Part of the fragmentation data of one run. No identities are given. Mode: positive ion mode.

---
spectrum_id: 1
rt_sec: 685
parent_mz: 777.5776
Mz: [184.0722, 279.1513, 301.1423, 389.3000, 390.3020, 391.2809, 392.2856, 413.2656, 414.2685, 777.5685]
height: [6, 6, 5, 11, 5, 53, 12, 58, 14, 100]

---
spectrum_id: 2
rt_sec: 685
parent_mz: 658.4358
Mz: [187.0725, 219.1357, 274.1401, 292.1583, 414.2689, 486.2830, 598.4006, 656.4897, 656.5720, 658.4298]
height: [10, 9, 10, 11, 12, 15, 10, 10, 10, 100]

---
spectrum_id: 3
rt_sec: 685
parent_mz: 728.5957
Mz: [123.0814, 133.0870, 170.1230, 184.0726, 335.1452, 395.1894, 655.4420, 711.5548, 725.4483, 726.4465]
height: [61, 62, 64, 100, 56, 64, 61, 76, 80, 52]

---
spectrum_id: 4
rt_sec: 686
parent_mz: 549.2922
Mz: [434.2495, 435.2564, 436.2583, 447.2202, 448.2231, 461.2339, 520.2493, 521.2931, 522.2963, 549.2874]
height: [4, 16, 5, 12, 5, 6, 6, 17, 8, 100]

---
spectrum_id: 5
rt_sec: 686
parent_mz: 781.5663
Mz: [184.0722, 301.1407, 391.2815, 392.2881, 393.2908, 413.2668, 414.2693, 415.2675, 777.5728, 778.5782]
height: [14, 9, 76, 20, 8, 100, 25, 10, 11, 17]

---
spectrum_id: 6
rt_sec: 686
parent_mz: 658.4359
Mz: [219.1445, 228.1400, 246.1470, 292.1553, 310.1638, 486.2816, 538.3997, 598.4083, 655.4454, 658.4272]
height: [8, 9, 15, 18, 9, 16, 8, 10, 9, 100]

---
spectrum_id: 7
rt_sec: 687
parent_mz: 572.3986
Mz: [231.1151, 248.1277, 289.1283, 315.1915, 401.2457, 512.3679, 569.2299, 569.3777, 570.2327, 572.3920]
height: [8, 14, 6, 8, 7, 12, 12, 7, 11, 100]

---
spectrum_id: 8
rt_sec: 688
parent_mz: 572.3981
Mz: [202.1232, 220.1331, 248.1265, 266.1378, 400.2465, 541.2366, 569.2302, 570.2319, 570.3001, 572.3923]
height: [9, 5, 10, 5, 15, 7, 29, 27, 5, 100]

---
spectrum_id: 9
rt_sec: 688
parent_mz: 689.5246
Mz: [261.2219, 265.1678, 305.1448, 363.3602, 428.7195, 435.2671, 685.5649, 686.5410, 687.4671, 689.5174]
height: [2, 2, 2, 2, 2, 2, 2, 2, 19, 100]

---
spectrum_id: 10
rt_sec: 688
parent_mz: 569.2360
Mz: [202.1227, 220.1357, 248.1273, 266.1416, 288.1223, 400.2482, 460.2674, 481.1824, 541.2405, 569.2317]
height: [9, 8, 20, 16, 10, 9, 10, 15, 21, 100]

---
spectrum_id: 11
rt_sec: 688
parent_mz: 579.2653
Mz: [420.2268, 421.2378, 492.2129, 503.2437, 504.2469, 507.2663, 535.2714, 536.2659, 551.2669, 579.2610]
height: [13, 9, 11, 34, 29, 7, 24, 8, 10, 100]

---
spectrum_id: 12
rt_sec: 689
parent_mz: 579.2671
Mz: [420.2329, 421.2381, 503.2416, 504.2441, 507.2792, 535.2713, 536.2773, 551.2651, 577.3740, 579.2610]
height: [12, 13, 24, 16, 7, 16, 12, 6, 10, 100]

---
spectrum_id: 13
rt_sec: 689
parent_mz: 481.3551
Mz: [148.1109, 150.0383, 155.1060, 212.1309, 222.1096, 223.1157, 443.4175, 479.2658, 479.3650, 481.3507]
height: [13, 8, 13, 10, 21, 15, 8, 11, 18, 100]

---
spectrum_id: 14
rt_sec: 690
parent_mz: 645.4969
Mz: [222.1246, 235.1374, 452.1570, 609.4505, 642.3297, 642.4460, 642.4915, 642.5427, 643.4415, 645.4918]
height: [4, 3, 2, 3, 3, 5, 3, 5, 33, 100]

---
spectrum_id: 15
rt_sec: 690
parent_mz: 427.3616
Mz: [143.1187, 198.1117, 198.1593, 229.1648, 289.2093, 407.4016, 424.3757, 425.2119, 425.3557, 427.3566]
height: [8, 7, 7, 8, 7, 7, 7, 22, 22, 100]

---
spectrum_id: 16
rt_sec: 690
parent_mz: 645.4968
Mz: [235.1337, 312.3269, 334.2458, 390.2359, 444.3041, 628.2922, 630.2960, 642.5651, 643.4377, 645.4915]
height: [1, 2, 2, 1, 2, 2, 1, 2, 23, 100]

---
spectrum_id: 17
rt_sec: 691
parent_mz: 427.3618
Mz: [174.1441, 177.1330, 189.1239, 195.1000, 411.3626, 412.3691, 424.3773, 425.2160, 425.3798, 427.3554]
height: [8, 7, 7, 7, 8, 9, 7, 20, 7, 100]

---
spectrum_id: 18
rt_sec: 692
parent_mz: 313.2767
Mz: [239.1441, 251.1996, 311.2549, 311.2849, 313.2722]
height: [19, 15, 15, 15, 100]

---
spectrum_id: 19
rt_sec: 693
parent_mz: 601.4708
Mz: [147.1123, 151.8365, 162.0503, 314.1768, 344.2273, 441.3244, 598.4570, 599.3124, 599.4133, 601.4645]
height: [1, 1, 1, 1, 2, 1, 3, 2, 24, 100]

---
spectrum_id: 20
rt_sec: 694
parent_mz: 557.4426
Mz: [243.1434, 297.1316, 412.4298, 415.8416, 440.8148, 554.4340, 554.5261, 555.2914, 555.3857, 557.4380]
height: [3, 3, 3, 3, 4, 4, 4, 4, 16, 100]

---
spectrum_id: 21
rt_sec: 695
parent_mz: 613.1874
Mz: [461.2330, 505.2600, 525.1312, 527.1281, 533.2519, 534.2613, 585.1828, 586.1889, 587.1837, 613.1803]
height: [19, 10, 14, 16, 8, 14, 17, 11, 11, 100]

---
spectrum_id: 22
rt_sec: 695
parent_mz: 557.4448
Mz: [105.0721, 186.1193, 209.0786, 219.0998, 237.1113, 331.2929, 496.2324, 554.4523, 555.3877, 557.4398]
height: [2, 3, 2, 3, 3, 2, 2, 2, 30, 100]

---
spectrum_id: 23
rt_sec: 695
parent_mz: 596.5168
Mz: [311.2965, 327.3158, 391.2737, 414.3276, 576.4603, 577.4700, 579.4843, 580.4815, 594.9146, 596.5123]
height: [18, 19, 18, 21, 27, 49, 100, 19, 22, 59]

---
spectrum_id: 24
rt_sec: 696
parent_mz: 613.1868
Mz: [460.2212, 461.2324, 462.2324, 525.1287, 533.2551, 534.2548, 585.1868, 586.1872, 587.1819, 613.1788]
height: [13, 12, 14, 19, 12, 17, 26, 12, 13, 100]

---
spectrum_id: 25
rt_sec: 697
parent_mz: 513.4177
Mz: [121.1017, 259.2006, 442.4381, 443.4476, 510.4476, 510.5033, 511.3603, 511.4110, 511.4950, 513.4134]
height: [2, 2, 3, 2, 4, 5, 13, 25, 3, 100]

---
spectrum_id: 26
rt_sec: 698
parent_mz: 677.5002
Mz: [162.9606, 216.9152, 233.0874, 656.6337, 674.2484, 674.4634, 674.5791, 675.2408, 675.4709, 677.4939]
height: [8, 7, 9, 7, 10, 16, 8, 14, 17, 100]

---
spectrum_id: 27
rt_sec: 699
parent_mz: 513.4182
Mz: [143.0901, 256.1612, 510.2679, 510.4095, 510.5114, 511.2601, 511.3595, 511.4105, 511.5039, 513.4135]
height: [1, 1, 1, 1, 2, 1, 18, 7, 1, 100]

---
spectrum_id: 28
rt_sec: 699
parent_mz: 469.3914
Mz: [157.1013, 229.1887, 317.1734, 433.4372, 448.7085, 449.2943, 453.4088, 467.2544, 467.3495, 469.3873]
height: [4, 5, 4, 5, 4, 4, 10, 4, 21, 100]

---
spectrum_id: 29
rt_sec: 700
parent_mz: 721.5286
Mz: [203.1824, 295.1596, 409.3580, 717.3645, 718.4504, 718.6205, 719.4865, 719.5295, 719.5950, 721.5220]
height: [8, 7, 7, 8, 9, 9, 8, 8, 13, 100]

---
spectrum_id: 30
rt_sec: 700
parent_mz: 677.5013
Mz: [177.0505, 261.0790, 278.2323, 404.2197, 617.3915, 658.6467, 674.4471, 675.4603, 675.5930, 677.4955]
height: [7, 11, 6, 7, 7, 8, 6, 10, 11, 100]

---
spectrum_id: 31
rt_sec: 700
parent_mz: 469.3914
Mz: [125.0999, 179.1052, 253.9126, 332.8984, 340.7200, 376.6878, 417.4372, 453.4122, 467.3488, 469.3868]
height: [2, 2, 2, 2, 2, 2, 3, 3, 17, 100]

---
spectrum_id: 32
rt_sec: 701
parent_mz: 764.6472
Mz: [184.0742, 185.0438, 236.1499, 281.0937, 339.2912, 482.3816, 500.3962, 501.3979, 762.4901, 764.6383]
height: [12, 8, 27, 8, 9, 19, 78, 14, 7, 100]

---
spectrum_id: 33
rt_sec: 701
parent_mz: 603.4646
Mz: [106.0734, 147.1147, 173.0986, 291.1942, 333.2402, 334.2476, 489.3484, 600.5343, 601.4536, 603.4600]
height: [11, 15, 10, 9, 50, 14, 11, 9, 24, 100]

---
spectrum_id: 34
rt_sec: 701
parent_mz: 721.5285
Mz: [113.0652, 249.1467, 295.2964, 393.3224, 465.2500, 717.5783, 718.4551, 718.5692, 719.4741, 721.5233]
height: [6, 7, 6, 6, 5, 14, 7, 8, 14, 100]

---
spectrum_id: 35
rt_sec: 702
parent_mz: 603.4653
Mz: [159.1145, 291.1928, 322.1641, 333.2399, 334.2418, 434.3022, 600.4423, 600.5453, 601.4681, 603.4589]
height: [8, 14, 8, 25, 14, 9, 10, 10, 16, 100]

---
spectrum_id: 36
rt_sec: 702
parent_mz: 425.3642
Mz: [173.0935, 173.1275, 206.1530, 233.9354, 271.2113, 391.3294, 411.3648, 422.3419, 423.3457, 425.3603]
height: [4, 5, 4, 5, 4, 5, 4, 9, 9, 100]

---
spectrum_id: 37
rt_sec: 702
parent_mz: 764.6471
Mz: [184.0712, 236.1509, 291.1945, 482.3898, 497.3051, 498.3070, 500.3936, 501.4026, 762.5969, 764.6395]
height: [19, 24, 15, 14, 16, 14, 72, 20, 14, 100]

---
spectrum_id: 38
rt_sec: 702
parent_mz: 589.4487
Mz: [105.0701, 123.0950, 173.0961, 189.1625, 191.0793, 195.1474, 249.1438, 572.4336, 587.4323, 589.4422]
height: [7, 6, 7, 7, 7, 7, 6, 8, 20, 100]

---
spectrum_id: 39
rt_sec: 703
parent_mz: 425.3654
Mz: [100.0749, 137.1291, 145.0978, 198.0936, 203.1484, 281.2204, 310.2172, 312.2111, 423.3466, 425.3605]
height: [3, 4, 4, 4, 3, 4, 3, 3, 8, 100]

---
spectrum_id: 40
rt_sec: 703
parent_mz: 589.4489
Mz: [147.1123, 154.0773, 252.2863, 317.2076, 320.2185, 337.1611, 383.3347, 415.3269, 587.4246, 589.4423]
height: [7, 8, 6, 8, 7, 10, 9, 9, 25, 100]

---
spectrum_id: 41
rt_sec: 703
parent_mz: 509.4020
Mz: [95.0913, 280.2141, 363.1741, 440.4287, 467.3536, 468.3565, 492.4468, 506.3911, 507.3824, 509.3969]
height: [8, 7, 8, 10, 14, 10, 9, 9, 17, 100]

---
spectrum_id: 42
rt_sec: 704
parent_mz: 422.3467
Mz: [151.1018, 198.0908, 199.0939, 310.2169, 391.1150, 403.3728, 404.3788, 407.3315, 420.3427, 422.3410]
height: [25, 48, 11, 36, 11, 28, 10, 21, 11, 100]

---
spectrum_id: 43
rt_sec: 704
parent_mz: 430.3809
Mz: [137.1323, 139.1518, 143.1153, 175.1107, 185.1322, 271.2015, 411.3613, 427.3606, 428.4284, 430.3785]
height: [15, 13, 18, 12, 17, 12, 22, 27, 35, 100]

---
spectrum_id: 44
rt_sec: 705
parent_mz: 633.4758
Mz: [100.0386, 170.0950, 422.2501, 533.2556, 575.2997, 593.2817, 594.2737, 631.4277, 631.5164, 633.4691]
height: [3, 3, 3, 5, 4, 8, 6, 8, 4, 100]

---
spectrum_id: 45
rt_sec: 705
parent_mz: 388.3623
Mz: [72.8891, 105.0705, 122.0968, 149.0224, 167.0418, 306.1009, 371.2346, 386.3422]
height: [22, 100, 49, 69, 16, 22, 30, 19]

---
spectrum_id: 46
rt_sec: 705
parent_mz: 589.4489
Mz: [185.0547, 243.1232, 307.1826, 319.2254, 463.3203, 481.2842, 535.3176, 586.3495, 587.4311, 589.4464]
height: [5, 4, 5, 6, 5, 5, 5, 6, 13, 100]

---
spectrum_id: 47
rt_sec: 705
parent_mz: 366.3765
Mz: [111.1187, 170.1578, 201.1643, 240.2497, 273.2535, 366.3727]
height: [7, 7, 7, 8, 8, 100]

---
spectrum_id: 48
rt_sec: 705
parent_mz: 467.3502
Mz: [123.1347, 153.0719, 159.0780, 239.1843, 367.3759, 445.7354, 451.3373, 465.2337, 465.3712]
height: [5, 5, 4, 5, 5, 5, 5, 6, 100]

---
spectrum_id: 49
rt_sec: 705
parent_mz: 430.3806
Mz: [107.0829, 119.0834, 147.1206, 177.1322, 185.1359, 411.3645, 427.3618, 428.2336, 428.4231, 430.3778]
height: [11, 11, 13, 13, 12, 24, 12, 13, 29, 100]

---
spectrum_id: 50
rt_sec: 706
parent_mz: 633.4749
Mz: [171.0601, 294.2837, 405.2245, 507.3271, 593.2702, 615.5007, 631.4442, 631.5394, 631.5836, 633.4700]
height: [4, 3, 3, 3, 3, 4, 7, 3, 3, 100]

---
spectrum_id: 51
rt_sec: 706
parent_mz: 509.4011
Mz: [114.0582, 308.2056, 395.2591, 465.3749, 466.3733, 469.3613, 474.4263, 506.4034, 507.3980, 509.3963]
height: [13, 29, 10, 19, 13, 16, 13, 12, 51, 100]

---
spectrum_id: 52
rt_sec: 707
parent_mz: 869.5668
Mz: [531.2403, 591.2608, 592.2628, 593.2681, 594.2726, 869.5581]
height: [3, 100, 41, 12, 3, 66]

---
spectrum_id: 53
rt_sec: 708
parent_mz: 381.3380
Mz: [187.0865, 308.3000, 317.1876, 359.3271, 363.3594, 378.3808, 379.1860, 379.3748, 381.3338]
height: [5, 11, 5, 4, 4, 7, 4, 12, 100]

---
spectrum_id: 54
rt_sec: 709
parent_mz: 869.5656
Mz: [531.2422, 591.2603, 592.2626, 593.2660, 594.2686, 869.5578]
height: [3, 100, 50, 8, 3, 58]

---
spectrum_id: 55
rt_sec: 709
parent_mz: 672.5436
Mz: [147.1148, 175.1141, 227.1263, 256.1486, 529.3796, 669.4710, 669.6152, 670.5600, 670.6029, 672.5479]
height: [51, 67, 59, 43, 55, 65, 67, 43, 59, 100]

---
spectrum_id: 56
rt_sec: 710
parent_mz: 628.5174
Mz: [142.9375, 195.1002, 301.1393, 372.3351, 485.3411, 521.3024, 611.4855, 612.4817, 625.4339, 626.4249]
height: [57, 59, 55, 47, 70, 47, 70, 55, 100, 61]

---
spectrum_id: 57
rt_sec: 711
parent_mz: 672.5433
Mz: [177.1161, 215.1060, 252.0999, 335.2136, 512.4913, 529.3772, 655.5141, 656.6278, 670.5636, 672.5406]
height: [54, 50, 51, 46, 48, 45, 75, 53, 49, 100]

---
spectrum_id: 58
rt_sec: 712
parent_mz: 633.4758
Mz: [461.2368, 533.2537, 534.2584, 575.3017, 576.3021, 593.2768, 594.2791, 631.4538, 631.5738, 633.4716]
height: [3, 18, 8, 13, 6, 14, 7, 3, 3, 100]

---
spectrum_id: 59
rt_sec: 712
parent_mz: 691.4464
Mz: [205.0873, 233.0795, 251.0913, 269.1006, 325.1649, 519.2876, 631.4129, 688.4659, 689.4844, 691.4406]
height: [17, 15, 38, 12, 11, 13, 11, 11, 28, 100]

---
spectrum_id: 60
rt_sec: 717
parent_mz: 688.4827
Mz: [205.0869, 233.0816, 251.0923, 269.1039, 519.2887, 571.3986, 628.4621, 631.4226, 686.4536, 688.4796]
height: [50, 52, 100, 75, 35, 27, 31, 62, 41, 80]

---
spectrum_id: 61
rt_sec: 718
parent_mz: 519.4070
Mz: [54.9589, 129.9848, 185.1358, 250.1398, 263.2509, 291.1973, 516.4656, 517.3204, 517.3768, 519.4009]
height: [6, 6, 5, 11, 5, 7, 6, 5, 16, 100]

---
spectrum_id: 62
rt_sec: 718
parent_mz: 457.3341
Mz: [119.9685, 157.1063, 164.1560, 165.1590, 175.0139, 262.2674, 454.4420, 455.3077, 455.4376, 457.3298]
height: [8, 8, 9, 8, 10, 8, 15, 15, 17, 100]

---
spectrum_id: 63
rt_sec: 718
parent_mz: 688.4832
Mz: [143.0878, 205.0855, 233.0813, 251.0905, 269.1027, 305.1724, 631.4169, 685.4270, 686.4657, 688.4788]
height: [22, 35, 44, 82, 50, 28, 23, 24, 24, 100]

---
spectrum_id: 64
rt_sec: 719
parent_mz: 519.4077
Mz: [139.1142, 149.1323, 173.1314, 239.2518, 240.0892, 241.2091, 291.1926, 516.5406, 517.3735, 519.4006]
height: [4, 3, 2, 4, 5, 4, 12, 5, 11, 100]

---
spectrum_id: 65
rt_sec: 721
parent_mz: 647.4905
Mz: [109.1058, 121.0711, 165.1283, 246.2172, 254.9659, 361.2854, 644.4563, 645.4662, 645.5984, 647.4814]
height: [9, 9, 8, 8, 9, 9, 10, 38, 21, 100]

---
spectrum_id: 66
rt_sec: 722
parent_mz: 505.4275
Mz: [123.0418, 145.1025, 151.0741, 151.1584, 206.1241, 461.3938, 503.3307, 503.3997, 503.5330, 505.4216]
height: [6, 7, 11, 6, 6, 10, 7, 9, 11, 100]

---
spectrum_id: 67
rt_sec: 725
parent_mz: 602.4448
Mz: [179.0693, 207.0658, 225.0767, 433.2536, 490.3115, 493.2788, 503.2439, 545.3788, 600.4217, 602.4385]
height: [36, 56, 100, 42, 24, 39, 95, 38, 29, 95]

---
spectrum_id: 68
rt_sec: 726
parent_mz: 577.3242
Mz: [435.2556, 447.2189, 461.2341, 506.2315, 507.2748, 508.2802, 535.2725, 536.2754, 537.2771, 577.3182]
height: [8, 7, 5, 5, 18, 8, 92, 39, 7, 100]

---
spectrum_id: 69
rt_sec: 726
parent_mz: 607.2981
Mz: [207.0636, 225.0763, 503.2422, 504.2460, 505.2454, 521.2537, 565.2447, 604.4618, 605.4008, 607.2904]
height: [18, 13, 70, 27, 13, 19, 16, 18, 100, 96]

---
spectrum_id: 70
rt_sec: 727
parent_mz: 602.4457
Mz: [207.0623, 225.0787, 377.1926, 378.1824, 490.3077, 503.2406, 521.2525, 600.4237, 600.5549, 602.4397]
height: [13, 20, 10, 10, 21, 14, 15, 36, 11, 100]

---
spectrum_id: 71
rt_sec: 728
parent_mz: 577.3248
Mz: [435.2552, 447.2196, 461.2321, 506.2306, 507.2771, 508.2800, 535.2733, 536.2750, 537.2764, 577.3192]
height: [7, 5, 4, 4, 14, 5, 100, 36, 6, 100]

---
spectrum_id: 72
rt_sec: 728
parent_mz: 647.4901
Mz: [249.1846, 263.1618, 310.2381, 311.2351, 611.5097, 630.6177, 644.4825, 645.4763, 645.5888, 647.4820]
height: [9, 9, 8, 11, 9, 9, 16, 21, 12, 100]

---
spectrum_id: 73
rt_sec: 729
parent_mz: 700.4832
Mz: [256.1306, 257.1361, 320.1521, 417.2027, 528.3282, 529.3359, 588.3545, 640.4543, 698.5314, 700.4787]
height: [14, 8, 22, 8, 31, 9, 14, 16, 14, 100]

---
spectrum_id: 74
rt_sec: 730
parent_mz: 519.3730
Mz: [122.0976, 229.1211, 239.0923, 295.1208, 359.2852, 407.2446, 409.2487, 516.4079, 517.3823, 517.4431]
height: [29, 36, 34, 26, 30, 27, 25, 30, 100, 45]

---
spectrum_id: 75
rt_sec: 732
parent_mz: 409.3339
Mz: [161.0974, 187.1519, 189.1645, 363.0492, 391.1864, 395.3744, 407.1901, 407.2738, 407.3374, 409.3289]
height: [9, 8, 6, 7, 6, 6, 8, 5, 7, 100]

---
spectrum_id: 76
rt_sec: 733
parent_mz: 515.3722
Mz: [153.0535, 181.0508, 182.0555, 199.0579, 203.1059, 249.1496, 250.1516, 255.1212, 512.5189, 513.5205]
height: [38, 91, 28, 72, 28, 74, 36, 100, 56, 41]

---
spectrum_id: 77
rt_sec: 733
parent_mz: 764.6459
Mz: [146.1144, 184.0747, 236.1451, 482.3892, 500.3940, 501.3964, 510.3182, 762.5331, 762.5475, 764.6409]
height: [8, 10, 21, 14, 53, 10, 8, 18, 8, 100]

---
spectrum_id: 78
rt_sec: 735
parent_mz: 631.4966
Mz: [291.1951, 308.1786, 333.2403, 361.2725, 589.4447, 628.4739, 628.5795, 629.4729, 629.5573, 631.4933]
height: [13, 9, 24, 40, 11, 13, 12, 23, 12, 100]

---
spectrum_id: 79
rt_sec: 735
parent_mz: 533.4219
Mz: [157.1066, 291.2271, 296.1964, 329.2149, 487.4343, 530.4548, 530.8595, 531.3609, 531.4072, 533.4178]
height: [9, 9, 8, 9, 9, 14, 8, 9, 15, 100]

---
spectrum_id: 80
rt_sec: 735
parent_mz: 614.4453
Mz: [391.1804, 502.3169, 503.3224, 558.3611, 611.2969, 611.4706, 611.5165, 612.3974, 612.4345, 614.4406]
height: [8, 15, 14, 9, 9, 10, 8, 8, 9, 100]

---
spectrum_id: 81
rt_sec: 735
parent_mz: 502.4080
Mz: [125.0712, 141.0777, 431.3169, 432.3265, 483.3944, 499.3316, 499.3763, 500.3488, 500.5189, 502.4055]
height: [9, 9, 13, 9, 9, 10, 9, 9, 15, 100]

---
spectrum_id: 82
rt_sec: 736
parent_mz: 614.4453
Mz: [111.0442, 221.1121, 390.1896, 502.3138, 503.3131, 504.3130, 611.3781, 611.4241, 612.4633, 614.4401]
height: [6, 5, 13, 37, 23, 6, 5, 9, 6, 100]

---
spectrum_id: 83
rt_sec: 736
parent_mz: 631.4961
Mz: [291.1985, 319.2275, 333.2389, 361.2703, 362.2711, 585.4557, 628.4964, 629.4756, 629.5533, 631.4879]
height: [7, 6, 32, 16, 8, 7, 8, 14, 8, 100]

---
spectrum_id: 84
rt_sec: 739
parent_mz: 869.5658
Mz: [533.2523, 534.2601, 591.2609, 592.2647, 593.2695, 594.2737, 869.5585]
height: [7, 2, 100, 30, 17, 5, 76]

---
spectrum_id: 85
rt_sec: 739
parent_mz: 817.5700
Mz: [184.0743, 538.2549, 539.2652, 540.2630, 541.2698, 813.5421, 814.5478, 815.5533, 815.7232, 817.5634]
height: [7, 29, 52, 33, 7, 8, 7, 13, 9, 100]

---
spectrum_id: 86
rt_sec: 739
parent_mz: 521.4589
Mz: [125.0679, 156.1059, 218.0797, 518.4395, 518.4790, 519.2969, 519.3695, 519.4109, 519.4354, 521.4548]
height: [4, 7, 6, 7, 8, 4, 13, 10, 11, 100]

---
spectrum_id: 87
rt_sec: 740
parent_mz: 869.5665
Mz: [533.2540, 534.2605, 591.2626, 592.2651, 593.2729, 594.2769, 869.5588]
height: [7, 2, 100, 48, 15, 6, 76]

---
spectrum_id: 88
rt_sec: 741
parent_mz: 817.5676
Mz: [300.2698, 374.2043, 538.2586, 539.2692, 540.2692, 541.2667, 813.5591, 814.6218, 815.5420, 817.5640]
height: [9, 7, 43, 78, 27, 9, 12, 8, 8, 100]

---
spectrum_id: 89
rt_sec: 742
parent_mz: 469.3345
Mz: [89.0054, 95.0914, 119.0831, 163.1257, 199.0984, 219.8277, 326.7945, 329.1726, 467.3697, 469.3295]
height: [3, 3, 3, 3, 3, 3, 3, 4, 4, 100]

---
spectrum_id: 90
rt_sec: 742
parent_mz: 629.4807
Mz: [123.1179, 291.1924, 292.1983, 294.2360, 319.2297, 333.2415, 361.2713, 612.5161, 627.4595, 629.4743]
height: [13, 21, 14, 13, 15, 35, 27, 12, 21, 100]

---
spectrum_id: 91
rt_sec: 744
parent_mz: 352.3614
Mz: [123.1191, 151.8513, 192.1804, 194.0791, 350.1765, 352.3572]
height: [6, 6, 6, 7, 9, 100]

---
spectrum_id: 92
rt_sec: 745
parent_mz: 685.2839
Mz: [565.2028, 593.1992, 607.2468, 610.2486, 626.2173, 637.2404, 667.2715, 682.5164, 683.4731, 685.2762]
height: [20, 17, 22, 15, 13, 13, 40, 16, 13, 100]

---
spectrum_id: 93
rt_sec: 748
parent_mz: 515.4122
Mz: [133.1017, 193.1198, 237.1108, 238.1100, 239.1198, 442.4384, 512.5153, 513.4084, 513.5226, 515.4064]
height: [5, 64, 62, 5, 5, 7, 10, 8, 13, 100]

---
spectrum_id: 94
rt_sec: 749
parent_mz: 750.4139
Mz: [709.3782, 709.4858, 710.3806, 711.3783, 712.3769, 713.3858, 736.6910, 747.5213, 747.6068, 748.5309]
height: [100, 4, 48, 34, 22, 5, 4, 10, 4, 4]

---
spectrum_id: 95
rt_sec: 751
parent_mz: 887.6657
Mz: [283.1742, 307.0786, 591.2654, 775.5292, 776.5253, 777.5485, 883.7106, 885.5529, 885.6422, 887.6558]
height: [7, 9, 8, 15, 20, 9, 8, 8, 9, 100]

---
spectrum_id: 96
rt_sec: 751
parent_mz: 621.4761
Mz: [181.0477, 211.0586, 309.1627, 335.2840, 407.2766, 607.4982, 618.5108, 619.4214, 619.5848, 621.4680]
height: [9, 11, 10, 10, 13, 10, 13, 21, 17, 100]

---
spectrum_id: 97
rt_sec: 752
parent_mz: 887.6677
Mz: [156.1025, 484.3785, 609.2682, 775.5356, 776.5396, 777.5465, 884.6276, 885.5680, 885.6371, 887.6613]
height: [7, 7, 11, 13, 10, 8, 7, 7, 6, 100]

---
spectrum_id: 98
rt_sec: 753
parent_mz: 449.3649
Mz: [121.0254, 145.1173, 149.0246, 150.0295, 151.0306, 157.0941, 167.0339, 185.1335, 447.3407, 449.3611]
height: [2, 2, 29, 6, 4, 2, 7, 2, 2, 100]

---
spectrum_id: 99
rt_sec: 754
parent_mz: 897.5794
Mz: [429.3764, 430.3751, 449.3585, 450.3633, 451.3671, 469.3243, 538.2535, 621.2718, 784.4876, 897.5743]
height: [22, 15, 47, 9, 8, 7, 8, 8, 7, 100]

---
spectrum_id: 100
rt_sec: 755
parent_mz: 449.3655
Mz: [121.0269, 149.0242, 150.0304, 194.1514, 222.1812, 285.7983, 337.2366, 392.2035, 447.3640, 449.3616]
height: [2, 12, 1, 1, 1, 1, 1, 1, 1, 100]

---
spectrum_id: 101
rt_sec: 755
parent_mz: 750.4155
Mz: [693.3483, 694.3542, 709.3824, 710.3853, 711.3814, 712.3828, 713.3832]
height: [4, 2, 100, 43, 46, 18, 3]

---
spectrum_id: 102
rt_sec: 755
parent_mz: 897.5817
Mz: [449.3613, 450.3641, 469.3315, 558.2922, 563.2211, 623.2577, 711.3854, 784.4957, 895.5994, 897.5717]
height: [26, 8, 7, 8, 6, 6, 6, 8, 6, 100]

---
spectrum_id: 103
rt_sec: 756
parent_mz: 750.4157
Mz: [693.3498, 694.3537, 695.3492, 709.3836, 710.3862, 711.3828, 712.3848, 713.3855]
height: [3, 2, 2, 100, 45, 48, 21, 4]

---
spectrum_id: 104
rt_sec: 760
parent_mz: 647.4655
Mz: [118.1235, 122.0966, 189.1616, 226.1299, 291.1173, 347.1771, 378.2243, 403.2378, 441.2865, 645.4722]
height: [100, 80, 55, 46, 58, 46, 48, 47, 80, 62]

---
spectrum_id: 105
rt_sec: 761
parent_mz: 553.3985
Mz: [263.1988, 313.1800, 314.1828, 315.1783]
height: [5, 100, 11, 4]

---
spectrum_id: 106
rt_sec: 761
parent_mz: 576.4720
Mz: [104.9999, 111.1159, 273.1897, 345.2049, 531.4081, 532.4088, 533.4044, 573.4375, 573.5162, 574.5293]
height: [16, 5, 7, 14, 100, 30, 13, 9, 6, 9]

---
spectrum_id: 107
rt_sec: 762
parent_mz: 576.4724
Mz: [104.9984, 291.1984, 345.2067, 506.4159, 531.4073, 532.4127, 533.4091, 573.4335, 574.2328, 574.5364]
height: [20, 10, 12, 6, 100, 32, 9, 10, 6, 6]

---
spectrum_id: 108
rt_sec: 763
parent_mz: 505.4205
Mz: [112.0765, 168.0792, 280.2085, 308.2007, 309.2050, 393.2866, 393.3242, 420.3257, 421.3254, 505.4150]
height: [28, 10, 8, 37, 8, 8, 8, 30, 16, 100]

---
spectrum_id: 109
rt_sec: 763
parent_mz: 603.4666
Mz: [208.1021, 249.1550, 255.1597, 291.1966, 293.2054, 313.2778, 531.4084, 565.4720, 601.4426, 603.4595]
height: [5, 5, 5, 9, 4, 5, 6, 4, 10, 100]

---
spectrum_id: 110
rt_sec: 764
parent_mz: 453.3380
Mz: [187.0374, 188.0382, 383.8665, 450.3453, 451.2257, 451.3913, 453.3341]
height: [37, 7, 7, 4, 10, 5, 100]

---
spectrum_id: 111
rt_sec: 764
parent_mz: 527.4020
Mz: [105.0002, 169.1952, 241.2172, 273.1884, 291.1975, 345.2093, 467.4416, 525.2853, 525.4126, 527.3949]
height: [71, 19, 18, 48, 68, 99, 19, 24, 19, 100]

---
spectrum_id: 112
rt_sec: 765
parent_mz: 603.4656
Mz: [207.0975, 291.1891, 313.2690, 334.2460, 347.2147, 600.5489, 600.5964, 601.4586, 601.5480, 603.4600]
height: [4, 7, 5, 3, 4, 3, 3, 4, 5, 100]

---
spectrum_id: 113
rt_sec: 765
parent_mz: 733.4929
Mz: [205.0863, 233.0841, 279.0853, 297.0992, 621.3639, 673.4603, 674.4733, 730.5219, 731.5298, 733.4832]
height: [8, 11, 32, 18, 10, 12, 11, 16, 15, 100]

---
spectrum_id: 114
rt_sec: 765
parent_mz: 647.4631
Mz: [118.1219, 146.1166, 291.1164, 304.1489, 348.1857, 423.1992, 441.2900, 645.4834, 645.6036, 647.4537]
height: [12, 7, 7, 8, 8, 10, 8, 14, 10, 100]

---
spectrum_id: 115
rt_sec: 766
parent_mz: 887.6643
Mz: [146.1163, 591.2635, 599.4297, 609.2810, 775.5277, 778.5414, 783.5376, 784.5364, 885.6396, 887.6575]
height: [16, 15, 10, 13, 13, 9, 23, 27, 47, 100]

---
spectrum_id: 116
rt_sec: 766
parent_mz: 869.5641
Mz: [289.1763, 533.2479, 591.2588, 592.2609, 593.2667, 594.2643, 601.4335, 866.6003, 867.5399, 869.5517]
height: [5, 7, 100, 50, 14, 4, 4, 4, 48, 76]

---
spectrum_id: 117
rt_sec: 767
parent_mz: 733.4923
Mz: [215.0696, 233.0810, 239.0881, 251.0894, 279.0870, 297.0937, 391.2823, 730.5192, 731.5284, 733.4845]
height: [14, 18, 25, 12, 28, 24, 13, 24, 31, 100]

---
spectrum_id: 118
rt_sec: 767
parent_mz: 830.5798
Mz: [295.1189, 334.1608, 375.1641, 768.5366, 769.5355, 770.5535, 771.5574, 827.7402, 828.5583, 830.5695]
height: [19, 18, 14, 16, 13, 17, 13, 11, 68, 100]

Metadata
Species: Cyanobacteria
MS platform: maXis
Preparation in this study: Crude extracts of field-collected cyanobacteria analysed by LC-MS/MS on a Bruker maXis instrument.
Run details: material: field-collected marine cyanobacteria crude extract; method: maXis LC-MS/MS
Dataset: Marine Cyanobacteria of Panamanian and Red Sea Origin
Tags: cyanobacteria
